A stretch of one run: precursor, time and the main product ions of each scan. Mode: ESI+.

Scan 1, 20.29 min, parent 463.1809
strong (>30%): 283.1236 284.1227 285.1294
medium (5-30%): 138.0679 299.1195 393.1299 365.0875 254.0838 331.0798 239.0955 296.1244 223.1125 310.8501 197.0925

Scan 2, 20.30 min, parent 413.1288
strong (>30%): 294.8861 136.0737 201.1304 292.9044 180.9816 153.0860 124.9392 264.8601 282.8935 219.1439 220.8147 220.1319 272.8889
medium (5-30%): 274.9311

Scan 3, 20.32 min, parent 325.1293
strong (>30%): 202.9100 244.8765 166.9578 105.0653 220.9268 105.0341 127.8782 179.0674
medium (5-30%): 145.9800 159.8795 162.9286 107.0861 175.8957 118.9168

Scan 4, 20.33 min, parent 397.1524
strong (>30%): 216.8873 248.9558 136.0657 320.8660 115.0109 302.8509 251.1746 232.8772 184.8928 129.0641 261.9385 202.9130 244.9012 205.9087

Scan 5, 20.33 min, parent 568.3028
strong (>30%): 171.0701 100.0472 141.0982 431.8222 425.7698 380.9505 349.2275 380.8988 204.0844 499.1060 152.0771 331.2009 165.0455 385.8075

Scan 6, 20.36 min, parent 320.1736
strong (>30%): 140.9532 202.9109 124.9533 220.9127 100.0467 173.0381 202.0804 142.8680 149.0661 171.9258 101.0524 113.9710 125.0641 131.0928

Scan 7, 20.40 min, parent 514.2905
strong (>30%): 180.0700 139.0287 107.0826 247.0270 110.0750 214.0751 197.0615 140.1067 325.0872
medium (5-30%): 148.9234 292.9312 366.1010 274.9349 294.8339

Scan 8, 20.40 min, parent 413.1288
strong (>30%): 136.0654 159.0583 112.0842 248.9250 196.8690 218.9214 393.0862 289.9381 135.0346 107.0850 215.9395 202.9411 320.9118 251.8349

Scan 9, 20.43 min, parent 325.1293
strong (>30%): 202.9105 166.9661 124.9529 233.8857 207.0408
medium (5-30%): 100.9301 147.8917 177.8854 108.9612 134.9546 138.9630 176.8801 140.9146 184.8999

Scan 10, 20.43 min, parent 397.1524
strong (>30%): 198.0225 266.8756
medium (5-30%): 262.8582 184.9641 239.0960 238.8971 130.1551 143.0913 164.8928 101.0689 274.8902 198.1904 314.8300 185.8906

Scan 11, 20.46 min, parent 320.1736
strong (>30%): 184.8967 100.0473 117.0738 121.0626 140.9106 173.9977
medium (5-30%): 160.9444 110.9721 173.0931 131.9557 160.0139 133.0283 198.9320 122.9441

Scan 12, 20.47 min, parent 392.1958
strong (>30%): 136.0621 233.0435 283.1184 255.1269 212.0356 227.0310 130.1567 280.0340 218.8638 269.1002 143.0014 227.1030 100.0485 299.1116

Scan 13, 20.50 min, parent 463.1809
strong (>30%): 283.1189 284.8095
medium (5-30%): 108.0497 311.1525 254.0758 266.1247 268.9104 446.2727 120.0720 299.1139 136.0647 284.1372 300.1174 210.8768

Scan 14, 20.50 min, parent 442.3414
strong (>30%): 301.0806 182.9612 319.0436 257.9950 356.8609
medium (5-30%): 324.8813 217.0472 314.8048 245.9810 359.2282 282.8242 304.8849 161.9651 224.2697

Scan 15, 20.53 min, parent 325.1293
strong (>30%): 202.9075 139.0008 125.8832 220.9226 127.8757 198.9073 209.0091 176.8882 120.9721 160.9548 203.7658
medium (5-30%): 229.0186 181.0941 196.9592

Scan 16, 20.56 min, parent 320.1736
strong (>30%): 100.0501 228.0343 198.9229 161.0609 186.2345 177.0521
medium (5-30%): 178.9028 115.0389 143.0827 101.0442 199.9308 217.0449 159.9587 138.9722

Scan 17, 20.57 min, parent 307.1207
strong (>30%): 217.0545 161.0597 118.0430 202.0268 133.0665 146.0367
medium (5-30%): 189.0528 218.0543 103.0522 174.0339 229.0514 119.0504 185.0200 202.9125

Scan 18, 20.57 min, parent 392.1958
strong (>30%): 218.8753 141.0382 264.9617 186.9056 227.0828 262.8777 100.0478 113.0578 144.9126 160.8866 254.8938 230.8834 228.8794 156.9510

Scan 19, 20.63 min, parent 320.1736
strong (>30%): 100.0473 202.9091 129.0125 120.9514 177.9113 160.9489 220.9215 146.9311 133.0664 166.0897 241.0375
medium (5-30%): 158.9170 162.0344 103.0041

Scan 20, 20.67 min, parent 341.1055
strong (>30%): 202.9049 117.0633 220.9202
medium (5-30%): 101.0616 136.9195 143.1121 142.9139 224.0608 141.9298 126.8753 148.9277 151.0331 228.8858 160.9105

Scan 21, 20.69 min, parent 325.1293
strong (>30%): 202.9032 120.9566 220.9130 184.9073
medium (5-30%): 170.9318 188.9310 156.8687 262.8931 169.8663 113.9683 123.0725 150.0256 128.8711 158.8686

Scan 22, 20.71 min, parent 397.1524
strong (>30%): 181.9791 206.9317 254.8688 187.1290 261.9127 298.9401 133.9240
medium (5-30%): 108.0535 236.0027 114.0879 267.9578 258.8597 115.0555 161.1371

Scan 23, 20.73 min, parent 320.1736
strong (>30%): 100.0484 170.0352
medium (5-30%): 188.9298 252.9394 123.9794 129.0672 132.9734 202.9134 128.9404 135.9783 154.9615 133.8926 112.0809 159.9003

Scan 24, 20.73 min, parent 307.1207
strong (>30%): 217.0508 161.0594 202.0262 189.0574 146.0365 118.0420 133.0636
medium (5-30%): 104.0590 103.0554 115.0536 105.0700 184.9006 218.0598 106.0412

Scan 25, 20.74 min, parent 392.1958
strong (>30%): 141.0571 150.0587 242.9973 200.8579 242.8935 156.9497 161.9897 200.0352 195.0784 235.1234 199.9671 143.9167 156.0542 111.8983

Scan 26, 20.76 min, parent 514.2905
strong (>30%): 229.1386 255.8937 299.9065 268.1369 249.1455
medium (5-30%): 271.9851 238.1250 100.0499 313.1245 170.9332 496.2787 140.0727 382.8084 416.0975

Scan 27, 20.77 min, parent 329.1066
strong (>30%): 105.0676 183.9103 150.9291 163.0419 116.9674 198.0103 128.8776 123.0812 113.9895 102.0885 198.8848 196.9239 176.9014 121.1004

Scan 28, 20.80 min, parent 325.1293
strong (>30%): 202.9130 220.9183 128.9542 133.0060 184.8914 164.8680 186.9091 214.1063 161.0628
medium (5-30%): 100.9299 196.9651 205.0228 165.0104 200.9257

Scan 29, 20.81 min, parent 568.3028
strong (>30%): 100.0450 258.8488 374.7952
medium (5-30%): 388.7294 113.0577 432.8782 239.1278 424.7885 290.9149 481.2083 109.9830 560.8903 100.0914 104.9190

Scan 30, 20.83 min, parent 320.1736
strong (>30%): 202.9109 245.8805 128.9574
medium (5-30%): 213.9839 136.8721 140.9625 178.9032 166.9130 127.8743 118.0382 100.0439 154.9618 125.0673 140.9143

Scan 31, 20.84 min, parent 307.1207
strong (>30%): 217.0508 161.0598 202.0256 189.0537 133.0672 118.0425 146.0361
medium (5-30%): 184.9228 218.0581 174.0311 128.9744 103.0544 202.9130 162.0698

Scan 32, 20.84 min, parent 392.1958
strong (>30%): 100.0570 276.8462 187.0664 199.9736 108.0389 183.9874
medium (5-30%): 160.9278 105.0704 217.8654 217.0576 115.0086 221.1034 230.8996 158.9177

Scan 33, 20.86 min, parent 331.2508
strong (>30%): 107.0912 184.9847 105.0725 208.8997 188.9085 168.9239 180.0343 227.8960 115.0415 256.8221 114.9522
medium (5-30%): 141.9097 172.9382 184.9345

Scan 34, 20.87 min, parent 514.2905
strong (>30%): 100.0508 170.0615 353.2007 296.9815 136.0587
medium (5-30%): 206.0986 117.0630 255.0763 357.1452 331.7605 248.8585 170.1006 214.0797 215.1318

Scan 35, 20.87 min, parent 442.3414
strong (>30%): 233.0511 314.2918 219.9866 284.8752 275.1100 185.0056 151.1069 317.8321
medium (5-30%): 119.0884 375.8898 245.9789 222.8794 317.0472 251.0101

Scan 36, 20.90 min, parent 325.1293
strong (>30%): 202.9086 127.8753 134.1002 156.9538 176.0656 150.9306 111.8793 140.9137
medium (5-30%): 170.8672 160.9597 132.9676 192.9398 154.9734 134.9585

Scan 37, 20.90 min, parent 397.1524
strong (>30%): 196.8525 162.0111 123.0290 204.9358 121.0995 171.1172 168.0691 232.8989 127.0062 201.9514 251.1643 132.0643 310.0143
medium (5-30%): 264.8792

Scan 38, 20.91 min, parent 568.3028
strong (>30%): 100.0468 294.1387 303.8298 352.8937 295.1442 355.2272
medium (5-30%): 318.7909 339.6693 325.1076 105.0344 261.8593 278.1248 100.9206 160.0440

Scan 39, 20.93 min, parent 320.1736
strong (>30%): 100.0462
medium (5-30%): 101.0482 202.9132 140.9572 182.9225 158.8978 103.0503 125.0615 207.0431 155.9664 171.9337 159.0349 121.0601 198.9210

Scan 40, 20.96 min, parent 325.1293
strong (>30%): 169.1677 202.9090 196.9709 220.9224 140.9494 157.8809 127.8705
medium (5-30%): 138.9681 169.8661 128.8789 264.8917 102.0855 195.1069 107.0826

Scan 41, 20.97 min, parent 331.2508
strong (>30%): 107.0893 138.9591 152.9045 109.1032 100.0424 111.0275 133.0596 210.9333 166.0092 138.9125 139.9776
medium (5-30%): 119.0336 203.9491 244.8975

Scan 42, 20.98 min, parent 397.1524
strong (>30%): 129.0693 238.8924 240.1289 202.9582 188.9425 280.8450 166.9272 179.0563 280.8932 202.8939 333.1486 185.9172 300.8351 142.9594

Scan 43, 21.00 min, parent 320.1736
strong (>30%): 140.9581 105.0277 165.9101 198.9321 179.0233 100.0474 156.9566 196.9638 145.1013 202.0211
medium (5-30%): 188.9004 199.8802 202.9023 180.9291

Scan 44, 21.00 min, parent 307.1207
strong (>30%): 217.0508 133.0659 189.0537 202.0278 146.0349 161.0600
medium (5-30%): 162.0626 118.0430 133.9937 174.0343 135.0004 105.0693 129.0330 149.0234

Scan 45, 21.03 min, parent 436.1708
strong (>30%): 283.1208 255.1304
medium (5-30%): 299.1138 284.1235 254.0772 300.1167 166.0984 179.0686 185.1175 288.8456 253.0742 384.8116 257.0998 213.0735

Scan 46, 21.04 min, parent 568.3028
strong (>30%): 100.0462 215.0880 129.0387 321.8897
medium (5-30%): 394.7722 335.0234 401.1696 356.8654 250.8973 143.0640 309.1602 490.4155 363.1861 368.8300

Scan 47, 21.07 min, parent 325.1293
strong (>30%): 202.9123 186.9117 121.0210 166.9593 192.8854 200.9272 124.9747 158.9567 212.9214 151.9639 154.9473
medium (5-30%): 111.9118 140.9942 194.8864

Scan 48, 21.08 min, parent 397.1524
strong (>30%): 263.8259 145.0201 161.0528 254.8488 136.0595 299.9733
medium (5-30%): 143.0445 208.9254 124.9366 318.8242 292.8382 133.1042 302.8506 208.8768

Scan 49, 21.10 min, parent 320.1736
strong (>30%): 202.9081 100.0454 109.0687 100.9669 174.0886 139.9567 112.0519
medium (5-30%): 179.9338 197.1394 125.0640 128.9593 190.8828 101.0500 129.0182

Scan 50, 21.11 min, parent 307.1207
strong (>30%): 217.0508 161.0608 133.0648 202.0287 146.0370 189.0569
medium (5-30%): 147.0384 202.9092 174.0370 203.0331 118.0415 218.0526 103.0537 106.0021

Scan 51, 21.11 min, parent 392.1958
strong (>30%): 100.0470 190.9563 137.0815
medium (5-30%): 200.0824 202.9127 344.8562 234.9059 254.8849 136.0670 292.8638 121.0726 156.0533 150.0508 231.1759

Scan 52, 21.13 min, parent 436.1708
strong (>30%): 283.1221 284.1216 299.1124 365.0912
medium (5-30%): 256.1026 254.0824 300.1197 255.1030 311.1531 262.0850 282.1146 281.1089 239.0876 166.0990

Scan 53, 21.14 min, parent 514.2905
strong (>30%): 100.0484 334.8386 100.9865 344.1390 277.8571 161.1018 416.0739 251.1202 127.1096
medium (5-30%): 393.0557 230.8995 380.8420 373.8985 308.1591

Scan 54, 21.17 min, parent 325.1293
strong (>30%): 202.9146 220.9223
medium (5-30%): 106.9876 180.9403 143.9156 127.8768 202.1293 143.9659 168.9018 131.0846 152.9945 120.9512 123.0818 108.0306

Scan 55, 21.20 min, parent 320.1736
strong (>30%): 202.9050 244.8716 142.9906 132.8940 128.9459 100.0460 122.0610 161.0665 101.0494 177.0622 170.9342 118.9232 105.0676 188.9141

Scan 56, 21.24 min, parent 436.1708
strong (>30%): 283.1197 255.1241 311.1510
medium (5-30%): 284.1131 365.0864 299.1176 105.0710 288.0983 232.8939 254.0748 242.0726 360.1301 301.1112 313.1595

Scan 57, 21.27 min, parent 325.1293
strong (>30%): 202.9080 155.8727 181.0171
medium (5-30%): 101.0217 127.0483 139.9152 152.9059 123.0943 159.0859 262.8781 112.8727 118.9440 208.0471 170.9698

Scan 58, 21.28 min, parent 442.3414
strong (>30%): 270.8519 118.0884 123.0846 287.8990 140.0659 303.8185 334.8646 117.0872 171.8653 217.0145 201.0687 370.2274
medium (5-30%): 149.0559 114.9441

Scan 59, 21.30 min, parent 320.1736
strong (>30%): 100.0475 125.0198 185.8877 129.0188 125.0645 140.9590 194.9713 128.9586 184.9111 152.9213 185.8053 104.9399 147.0584 140.9097

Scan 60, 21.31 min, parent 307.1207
strong (>30%): 217.0504 146.0361 161.0602 202.0277 189.0567 202.9118 118.0386 218.0501
medium (5-30%): 174.0331 133.0654 153.0540 203.0305 134.0666 105.0307

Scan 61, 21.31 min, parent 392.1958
strong (>30%): 100.0504 235.9455 132.0981 187.9159 232.8765 121.0615 133.0374 169.0268 194.9667 108.0423 217.8308 242.9428 216.9039 201.8933

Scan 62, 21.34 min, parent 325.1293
strong (>30%): 220.9236 160.9614 234.1747 202.9064 240.8785 190.9345 161.0323 132.9540 108.9629 164.9571 170.8667 178.9422 185.0756
medium (5-30%): 220.0853

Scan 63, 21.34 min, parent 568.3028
strong (>30%): 100.0424 101.0595 120.0878 269.1520 344.2184 113.0532 133.1011 309.1226
medium (5-30%): 310.7971 155.0781 305.9172 206.0056 374.7646 422.0069

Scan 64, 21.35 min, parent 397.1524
strong (>30%): 220.9124 264.8963 217.9133 262.8896 236.9669 198.9042 183.0218 205.8983 101.0634 322.8539
medium (5-30%): 124.9501 221.9020 227.9904 181.0881

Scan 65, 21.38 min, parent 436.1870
strong (>30%): 283.1107 217.0489 299.1167 137.0165 215.8710 232.0452 284.1155 288.1078 273.8773 166.9756 254.0847 127.0069 130.1678 242.8949

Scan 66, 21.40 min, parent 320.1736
strong (>30%): 100.0470 202.9133 113.9459 113.0628
medium (5-30%): 273.9163 202.0167 158.8846 196.9656 177.0553 180.9596 304.8536 112.9870 125.0636 194.9530

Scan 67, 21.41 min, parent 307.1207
strong (>30%): 217.0509 161.0584 202.0276 118.0417 146.0384
medium (5-30%): 133.0634 174.0317 218.0557 145.0656 162.0707 121.0250 134.9988 202.9098 203.0240

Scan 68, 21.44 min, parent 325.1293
strong (>30%): 202.9059 107.0818 191.9392 179.0305
medium (5-30%): 128.9644 186.9305 178.8997 174.8791 127.8733 186.1318 171.8597 171.9242 220.8816 316.8736

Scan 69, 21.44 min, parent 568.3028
strong (>30%): 100.0460 231.1381 423.1196 125.0570 445.1855
medium (5-30%): 244.9759 255.9657 117.0579 115.0735 323.8202 259.0677 405.1169 444.9357 181.0957

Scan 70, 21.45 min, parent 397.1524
strong (>30%): 113.1114 229.9644 280.8776 145.0840 261.8613 123.0783 246.8936 252.9160 162.0192 171.0022 154.9902
medium (5-30%): 220.9107 182.0997 350.8774

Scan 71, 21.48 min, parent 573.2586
strong (>30%): 573.2576 364.9699 214.9467 325.1143 327.1713 470.0561
medium (5-30%): 425.7496 304.8829 431.3080 401.0117 386.8806 288.2550 203.8322 482.5265

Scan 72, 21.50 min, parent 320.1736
strong (>30%): 202.9125
medium (5-30%): 117.0180 106.0646 151.0777 170.9904 196.9614 143.0772 125.0576 132.9088 186.9072 201.0403 238.9082 100.0542 128.9431

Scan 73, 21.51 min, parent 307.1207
strong (>30%): 217.0508 161.0610 202.0271 189.0551
medium (5-30%): 146.0376 133.0653 202.9010 148.0443 147.1162 103.0536 131.0460 174.0327 171.0469 120.0519

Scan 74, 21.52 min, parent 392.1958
strong (>30%): 100.0473 120.0863 146.0632 128.8744 176.9961 236.8636 153.8976 280.8965 182.0017 221.8485 295.9327
medium (5-30%): 236.9187 286.8954 228.8869

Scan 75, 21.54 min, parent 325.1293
strong (>30%): 202.9110 184.9028
medium (5-30%): 164.8705 190.9650 146.1036 133.0670 100.0428 214.8597 258.8534 195.0708 132.9695 153.0728 165.0904 207.9468

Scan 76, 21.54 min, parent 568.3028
strong (>30%): 100.0445 422.7897 409.2455 353.8242 170.9185 133.0865 313.7473 220.0043 378.1013 368.2194 394.7852
medium (5-30%): 264.9442 266.3015 101.9370

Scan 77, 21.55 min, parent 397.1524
strong (>30%): 322.8474 261.8846 202.9097 253.8411 260.8985
medium (5-30%): 278.9120 220.9255 232.9209 205.8997 188.9162 184.1214 113.0523 264.9237 192.1012

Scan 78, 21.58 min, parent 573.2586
strong (>30%): 573.2552 242.9794 367.8100 266.8731 501.2104
medium (5-30%): 139.0736 322.8809 350.8543 211.0054 177.1001 410.8194 209.0753 557.3158 441.8087

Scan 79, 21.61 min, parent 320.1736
strong (>30%): 100.0471 202.9108 145.0993
medium (5-30%): 118.9948 114.9833 148.9218 140.9606 184.9057 186.9139 220.9171 124.0847 156.9637 121.9528 121.0421

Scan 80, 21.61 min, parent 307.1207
strong (>30%): 217.0511 202.0291 161.0644
medium (5-30%): 146.0366 133.0647 189.0619 229.0514 218.0557 171.0413 157.1027 145.0629 174.0292 134.0012 102.0412

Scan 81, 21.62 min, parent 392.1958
strong (>30%): 100.0448 132.9895 201.0339
medium (5-30%): 242.8662 228.9080 143.0233 240.9250 108.0425 226.9492 112.9016 198.0493 232.8697 148.1116 146.9179

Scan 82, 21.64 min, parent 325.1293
strong (>30%): 162.9212 110.8818 226.8794 202.9102 172.8645 226.9943 148.9067 103.0032 160.9641 176.8928 171.8745 123.0945 168.8977 180.9414

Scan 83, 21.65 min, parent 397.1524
strong (>30%): 220.9191 181.0888 123.0263
medium (5-30%): 225.8965 296.0877 139.9755 215.8635 136.0697 188.9220 113.0205 370.3306 164.8789 257.8522 129.0668

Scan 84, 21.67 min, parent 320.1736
strong (>30%): 100.0481 202.9054 141.9766 152.8904
medium (5-30%): 100.9338 160.9635 180.9158 157.0428 169.0043 155.0267 232.9378 128.9410 112.9747 168.9008

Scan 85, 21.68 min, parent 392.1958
strong (>30%): 100.0460 283.1307 161.0915 214.8462 163.0302 134.0337
medium (5-30%): 232.9923 173.0421 218.9347 108.0415 389.8493 258.9040 255.9116 214.0749

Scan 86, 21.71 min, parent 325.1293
strong (>30%): 202.9052 107.0868 201.0609 220.9115 163.9131 114.9962 232.8695 184.8956 262.8905 144.9249
medium (5-30%): 165.0795 168.9674 154.9654 246.8748

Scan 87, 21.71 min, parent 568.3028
strong (>30%): 100.0477 320.8315 376.3675 288.8421 195.0746 410.8323
medium (5-30%): 397.9607 503.4252 271.1539 468.5438 252.0791 220.8887 155.0734 318.0094

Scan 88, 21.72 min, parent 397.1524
strong (>30%): 151.1117 220.8908 130.0072 220.9202 203.0860 240.8788 206.0176 178.8703 251.8267 160.0770 111.9491 287.1092 244.9376 219.9190

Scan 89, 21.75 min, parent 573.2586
strong (>30%): 573.2564 171.0631 213.1096 388.9037
medium (5-30%): 219.0677 135.1134 404.8781 343.1432 253.0941 297.1300 355.0486 475.2210 397.8229 363.8677

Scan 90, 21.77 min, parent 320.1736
strong (>30%): 100.0470 202.9060 160.9600 128.9410 203.0387
medium (5-30%): 177.0140 161.0941 165.0712 106.0377 176.9095 293.0075 169.9313 101.9536 184.9029

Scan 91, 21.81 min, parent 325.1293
strong (>30%): 202.9115 220.9161 165.8685 167.0187 140.9139 200.9139
medium (5-30%): 134.0540 137.0632 169.0531 203.8843 172.9493 156.8863 193.0358 130.9660

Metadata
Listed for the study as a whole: Human, Rat, Mouse, Monkey
Mass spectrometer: 6530 QTOF/MS
Time: 4 h
Material: liver microsomes
Dataset: sildenafil citrate in vitro metabolism data at human, rat, mouse, monkey, dog microsome
Tags: sildenafil, liver microsome, metabolite, metabolism
Repository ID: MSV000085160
